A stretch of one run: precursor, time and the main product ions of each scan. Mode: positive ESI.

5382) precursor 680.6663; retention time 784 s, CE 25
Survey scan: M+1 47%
- 90.0635 269
- 109.9885 233
- 158.1292 330
- 193.0154 254
- 230.1040 288
- 566.6440 999
- 577.0550 308
- 662.7045 414

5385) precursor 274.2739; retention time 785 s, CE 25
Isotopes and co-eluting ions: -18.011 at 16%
- 163.1747 16
- 274.2740 999

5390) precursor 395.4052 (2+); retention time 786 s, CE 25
- 123.0919 42
- 337.8493 100
- 386.8919 999
- 387.3936 225
- 395.4055 956
- 732.7442 56

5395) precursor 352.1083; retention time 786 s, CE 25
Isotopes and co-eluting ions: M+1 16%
- 97.4810 135
- 102.1283 999
- 114.4618 42

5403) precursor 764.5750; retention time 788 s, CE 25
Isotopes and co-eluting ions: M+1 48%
- 102.1283 999

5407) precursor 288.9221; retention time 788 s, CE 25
- 90.9773 999
- 220.9350 356

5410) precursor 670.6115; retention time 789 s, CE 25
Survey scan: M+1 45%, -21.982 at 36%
- 670.3772 7
- 670.6113 999
- 670.8484 7

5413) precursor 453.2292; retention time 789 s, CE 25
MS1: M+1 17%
- 102.1283 999

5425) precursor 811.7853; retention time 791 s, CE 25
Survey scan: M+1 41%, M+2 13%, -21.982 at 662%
- 146.9822 27
- 184.0743 51
- 248.1944 23
- 300.1112 26
- 371.1645 22
- 464.6786 25
- 616.5329 23
- 697.0342 24
- 811.7856 999

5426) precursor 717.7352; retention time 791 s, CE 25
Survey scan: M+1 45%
- 84.0813 43
- 105.1360 41
- 125.1076 999
- 225.8306 49
- 416.2097 44
- 417.3165 46
- 462.4254 52
- 581.4559 48
- 593.6342 899
- 674.6909 163
- 717.7287 168

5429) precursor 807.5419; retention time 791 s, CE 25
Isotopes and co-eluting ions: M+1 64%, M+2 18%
- 112.0148 39
- 179.0934 43
- 208.8207 34
- 218.8975 37
- 398.2000 36
- 408.8458 35
- 496.5325 34
- 580.2109 79
- 580.2888 45
- 619.5822 40
- 660.9119 39
- 807.5413 999

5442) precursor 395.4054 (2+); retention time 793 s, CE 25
- 97.4834 48
- 337.8495 108
- 358.3624 52
- 386.8920 999
- 387.3939 250
- 395.4055 916
- 732.7451 75

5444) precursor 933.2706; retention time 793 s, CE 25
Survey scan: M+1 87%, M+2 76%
- 99.0079 969
- 404.7419 983
- 407.2349 999
- 653.9142 996
- 702.9767 970
- 896.3759 847

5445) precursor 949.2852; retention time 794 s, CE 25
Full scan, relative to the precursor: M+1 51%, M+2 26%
- 77.6362 226
- 86.3641 223
- 97.4782 577
- 97.4850 999
- 139.6082 235
- 149.0117 203
- 642.0831 278

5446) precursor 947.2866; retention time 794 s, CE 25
- 97.4824 904
- 136.5331 268
- 155.5781 301
- 184.0737 999
- 196.2768 298
- 200.6571 266
- 268.1630 281
- 295.4233 286
- 811.4096 303

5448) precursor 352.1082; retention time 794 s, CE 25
- 102.1283 999
- 209.8855 48
- 291.7982 57

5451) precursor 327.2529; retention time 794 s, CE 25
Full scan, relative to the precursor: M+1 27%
- 81.0705 609
- 89.0603 657
- 95.0858 607
- 109.1016 432
- 125.8753 254
- 127.1122 648
- 129.9877 267
- 133.0860 405
- 137.1324 265
- 212.1044 255
- 271.2255 283
- 327.2521 999

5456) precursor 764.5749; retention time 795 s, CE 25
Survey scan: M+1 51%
- 102.1283 999

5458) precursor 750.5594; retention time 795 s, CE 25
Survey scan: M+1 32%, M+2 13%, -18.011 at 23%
- 88.1128 999
- 173.0112 46
- 184.0738 75
- 215.9340 45

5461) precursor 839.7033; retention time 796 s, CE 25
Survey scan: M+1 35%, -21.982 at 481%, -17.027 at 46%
- 86.0972 309
- 89.0013 54
- 146.9815 514
- 190.8115 65
- 308.9224 61
- 634.6404 146
- 656.6318 947
- 707.4642 79
- 780.6235 999

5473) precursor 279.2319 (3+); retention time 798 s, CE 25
- 80.9487 999
- 81.0705 183
- 83.0862 103
- 95.0859 233
- 97.4835 101
- 109.1015 179
- 121.0634 94
- 121.1014 118
- 135.1170 126
- 141.1270 160
- 149.0237 198
- 149.0953 91
- 164.9210 90
- 243.2107 203
- 261.2209 270
- 263.8979 95
- 279.2322 977
- 580.1953 147

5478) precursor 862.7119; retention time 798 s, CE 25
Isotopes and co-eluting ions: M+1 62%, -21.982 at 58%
- 95.8572 54
- 99.9126 6
- 116.9199 7
- 121.0886 5
- 184.0735 15
- 322.7428 6
- 589.9920 6
- 862.7108 999

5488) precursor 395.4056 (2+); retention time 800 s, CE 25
- 97.4812 107
- 337.8487 103
- 358.3629 40
- 386.8922 882
- 387.3943 239
- 395.4055 999
- 732.7425 42

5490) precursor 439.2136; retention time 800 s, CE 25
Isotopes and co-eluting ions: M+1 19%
- 88.1128 416
- 89.1728 72
- 97.4820 129
- 102.1283 999
- 124.6691 76
- 157.6023 60

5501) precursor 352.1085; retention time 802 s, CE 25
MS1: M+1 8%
- 102.1283 999

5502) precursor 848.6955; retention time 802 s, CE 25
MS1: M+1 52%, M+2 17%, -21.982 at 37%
- 150.9351 15
- 184.0729 128
- 188.1700 17
- 241.9397 17
- 265.8576 16
- 315.7593 18
- 579.2622 19
- 848.6953 999

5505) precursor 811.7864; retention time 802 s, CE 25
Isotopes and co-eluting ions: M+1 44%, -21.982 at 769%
- 184.0721 15
- 319.9958 18
- 446.9956 18
- 453.1896 17
- 630.5793 18
- 811.7859 999

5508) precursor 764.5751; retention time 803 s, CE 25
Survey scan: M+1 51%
- 102.1283 999

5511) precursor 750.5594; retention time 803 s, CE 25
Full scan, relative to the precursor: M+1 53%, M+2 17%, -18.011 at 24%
- 88.1128 999

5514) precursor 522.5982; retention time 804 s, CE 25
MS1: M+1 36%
- 87.8984 26
- 498.3866 27
- 522.5979 999

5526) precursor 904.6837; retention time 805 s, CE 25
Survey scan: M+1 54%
- 92.9659 58
- 184.0733 56
- 836.5344 56
- 836.6952 999

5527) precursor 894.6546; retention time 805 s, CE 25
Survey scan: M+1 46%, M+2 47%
- 92.9663 48
- 836.6954 999

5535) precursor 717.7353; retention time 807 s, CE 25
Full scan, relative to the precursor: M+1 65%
- 84.0812 46
- 125.1076 999
- 169.7975 43
- 522.5931 61
- 593.6349 902
- 674.6893 84
- 717.7406 121

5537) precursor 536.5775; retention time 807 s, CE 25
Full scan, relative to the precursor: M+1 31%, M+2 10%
- 85.1020 121
- 99.0585 41
- 201.8573 49
- 256.2635 844
- 282.3138 45
- 284.2947 999
- 299.0618 88
- 310.3604 44
- 530.9501 46
- 536.5754 476

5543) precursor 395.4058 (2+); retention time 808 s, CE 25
- 97.4836 53
- 337.8510 91
- 386.8920 913
- 387.3936 293
- 395.4058 999
- 732.7387 56

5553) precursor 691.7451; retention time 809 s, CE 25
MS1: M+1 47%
- 170.1540 299
- 522.5977 243
- 691.7439 999

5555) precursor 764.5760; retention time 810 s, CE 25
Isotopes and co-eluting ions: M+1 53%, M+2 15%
- 102.1283 999

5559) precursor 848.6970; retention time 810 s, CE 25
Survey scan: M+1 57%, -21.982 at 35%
- 145.9817 6
- 180.1446 5
- 184.0732 35
- 392.8729 6
- 525.4137 5
- 546.2682 5
- 832.6581 7
- 848.6955 999

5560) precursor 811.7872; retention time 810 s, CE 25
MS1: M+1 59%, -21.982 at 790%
- 83.9016 19
- 104.1308 21
- 184.0742 36
- 325.3864 26
- 383.4745 23
- 533.4137 25
- 572.0640 23
- 589.1578 26
- 811.7850 999

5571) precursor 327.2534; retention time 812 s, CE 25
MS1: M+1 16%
- 77.0085 277
- 80.9483 301
- 81.0705 375
- 83.0861 294
- 86.0278 278
- 89.0604 492
- 95.0861 631
- 109.1018 642
- 123.1173 431
- 127.1119 946
- 133.0857 648
- 221.0770 285
- 253.2169 277
- 278.0182 278
- 282.2945 345
- 307.1703 288
- 327.2523 999

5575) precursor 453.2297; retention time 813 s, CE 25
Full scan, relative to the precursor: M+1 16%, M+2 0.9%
- 102.1283 999

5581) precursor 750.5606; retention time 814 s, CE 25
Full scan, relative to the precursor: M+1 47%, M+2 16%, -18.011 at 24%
- 88.1127 999

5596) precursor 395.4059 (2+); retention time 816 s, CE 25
- 97.4829 46
- 337.8482 38
- 386.8923 887
- 387.3943 256
- 395.4055 999
- 522.5979 47
- 732.7438 36

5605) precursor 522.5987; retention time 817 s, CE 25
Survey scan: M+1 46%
- 97.4834 59
- 105.3532 35
- 118.2787 34
- 243.6891 35
- 246.1821 32
- 287.5500 32
- 432.8397 33
- 522.5983 999

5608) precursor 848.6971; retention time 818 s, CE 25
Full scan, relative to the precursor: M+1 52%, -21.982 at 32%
- 98.9302 50
- 184.0736 227
- 270.8951 51
- 365.9388 57
- 670.8652 64
- 848.6962 999

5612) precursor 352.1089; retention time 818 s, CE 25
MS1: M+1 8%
- 97.4837 71
- 102.1283 999
- 116.4476 42
- 139.6928 40
- 166.3101 47
- 177.4962 42
- 199.5264 42

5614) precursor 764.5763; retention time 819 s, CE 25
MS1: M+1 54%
- 102.1283 999

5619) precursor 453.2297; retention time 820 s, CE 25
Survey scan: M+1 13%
- 102.1283 999

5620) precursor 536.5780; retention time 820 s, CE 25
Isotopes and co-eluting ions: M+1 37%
- 80.9486 12
- 177.9379 12
- 191.2301 12
- 282.3152 16
- 284.3001 12
- 464.3816 12
- 536.5769 999

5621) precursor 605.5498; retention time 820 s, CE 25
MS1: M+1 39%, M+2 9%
- 82.9533 22
- 88.9629 22
- 261.1410 21
- 488.0408 24
- 544.6606 23
- 605.5486 999

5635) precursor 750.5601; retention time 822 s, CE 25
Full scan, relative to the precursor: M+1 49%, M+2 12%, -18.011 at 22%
- 88.1128 999
- 216.9231 46

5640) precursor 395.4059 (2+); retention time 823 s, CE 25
- 97.4816 58
- 337.8499 98
- 386.8920 999
- 387.3935 250
- 395.4058 924

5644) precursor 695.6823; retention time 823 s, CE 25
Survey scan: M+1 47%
- 77.2981 48
- 97.4841 33
- 100.3657 16
- 106.5883 15
- 135.4087 17
- 159.2577 17
- 163.2552 16
- 695.6815 999

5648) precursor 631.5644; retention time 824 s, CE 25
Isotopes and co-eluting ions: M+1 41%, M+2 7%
- 178.1817 37
- 337.2640 43
- 424.7323 43
- 568.8913 46
- 631.5648 999

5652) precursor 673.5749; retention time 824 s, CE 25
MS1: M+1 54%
- 85.1023 10
- 195.0283 8
- 232.1640 10
- 240.9035 10
- 273.0652 10
- 549.3776 11
- 673.5739 999

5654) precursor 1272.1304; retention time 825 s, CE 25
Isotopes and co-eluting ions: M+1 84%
- 647.5586 999
- 647.6700 42

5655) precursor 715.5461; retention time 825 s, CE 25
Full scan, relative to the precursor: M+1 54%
- 90.9772 125
- 531.6456 40
- 647.5585 999

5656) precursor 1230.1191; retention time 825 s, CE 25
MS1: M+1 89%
- 82.9937 49
- 218.1583 58
- 301.6932 53
- 350.8871 56
- 422.1593 53
- 443.7774 59
- 605.5493 494
- 647.5579 999
- 682.5323 67
- 708.2026 57
- 809.6375 60

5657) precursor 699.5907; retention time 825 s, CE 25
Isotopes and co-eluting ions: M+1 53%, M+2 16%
- 289.6954 30
- 555.8458 33
- 629.9335 31
- 699.5895 999

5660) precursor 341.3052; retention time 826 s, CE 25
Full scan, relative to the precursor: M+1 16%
- 95.0859 855
- 341.3034 999

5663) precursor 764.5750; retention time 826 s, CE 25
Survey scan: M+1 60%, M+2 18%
- 102.1283 999

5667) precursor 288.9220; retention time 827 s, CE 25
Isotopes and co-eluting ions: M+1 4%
- 90.9773 999
- 97.4825 59
- 220.9347 430

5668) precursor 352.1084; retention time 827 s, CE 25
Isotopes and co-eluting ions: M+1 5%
- 90.9862 62
- 102.1283 999
- 104.8494 55
- 186.2262 57
- 240.1033 59

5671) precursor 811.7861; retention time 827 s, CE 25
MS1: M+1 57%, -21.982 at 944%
- 108.8689 21
- 580.3289 66
- 629.8605 24
- 811.7849 999

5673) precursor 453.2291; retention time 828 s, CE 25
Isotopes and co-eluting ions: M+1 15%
- 102.1283 999

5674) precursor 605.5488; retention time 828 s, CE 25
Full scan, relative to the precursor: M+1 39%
- 81.0710 53
- 340.0386 55
- 534.8527 54
- 605.5477 999

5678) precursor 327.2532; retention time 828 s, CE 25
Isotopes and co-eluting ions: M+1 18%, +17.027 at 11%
- 81.0703 347
- 95.0861 347
- 97.1021 302
- 123.1168 279
- 127.1124 385
- 133.0862 329
- 327.2520 999

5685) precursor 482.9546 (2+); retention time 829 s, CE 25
- 91.7519 58
- 140.1436 651
- 413.3873 48
- 426.3939 50
- 482.9541 411
- 825.7648 999
- 826.7670 276

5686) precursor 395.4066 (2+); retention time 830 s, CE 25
- 97.4826 145
- 337.8498 103
- 386.8924 923
- 387.3929 328
- 395.4055 999
- 732.7468 38

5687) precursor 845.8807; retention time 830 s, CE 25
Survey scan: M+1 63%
- 93.9871 49
- 105.9128 12
- 184.0736 105
- 283.3279 12
- 306.2798 174
- 324.2903 80
- 470.8726 12
- 506.3418 14
- 522.5983 154
- 775.3886 11
- 845.8800 999

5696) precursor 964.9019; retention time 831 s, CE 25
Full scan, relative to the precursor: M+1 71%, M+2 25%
- 140.1434 458
- 195.1463 19
- 304.1407 19
- 825.7650 432
- 851.7777 39
- 964.8997 999

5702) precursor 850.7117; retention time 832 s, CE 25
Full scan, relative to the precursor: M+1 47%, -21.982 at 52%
- 155.9412 15
- 184.0735 109
- 222.0717 14
- 429.2832 14
- 429.3587 18
- 850.7109 999

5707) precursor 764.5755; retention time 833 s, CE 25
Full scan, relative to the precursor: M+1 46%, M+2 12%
- 102.1283 999

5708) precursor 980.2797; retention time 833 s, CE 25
- 91.0580 273
- 149.0449 135
- 167.0556 370
- 221.0842 150
- 225.0430 343
- 239.0950 613
- 281.0511 104
- 285.0099 187
- 295.1029 58
- 299.0619 999
- 341.0175 51
- 344.9767 108
- 355.0699 539
- 359.0286 728
- 415.0368 215
- 418.9951 57
- 429.0890 317
- 503.1076 87

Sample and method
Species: Homo sapiens
MS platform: Thermo Q Exactive Orbitrap
Medium: DMEM with 10% fetal bovine serum
Material: renal cancer cells
Genotype: STBD1 knockdown (shSTBD1)
Extract: methanol-chloroform lipid extraction
Strain: RCC4
Method: positive ion mode
Title: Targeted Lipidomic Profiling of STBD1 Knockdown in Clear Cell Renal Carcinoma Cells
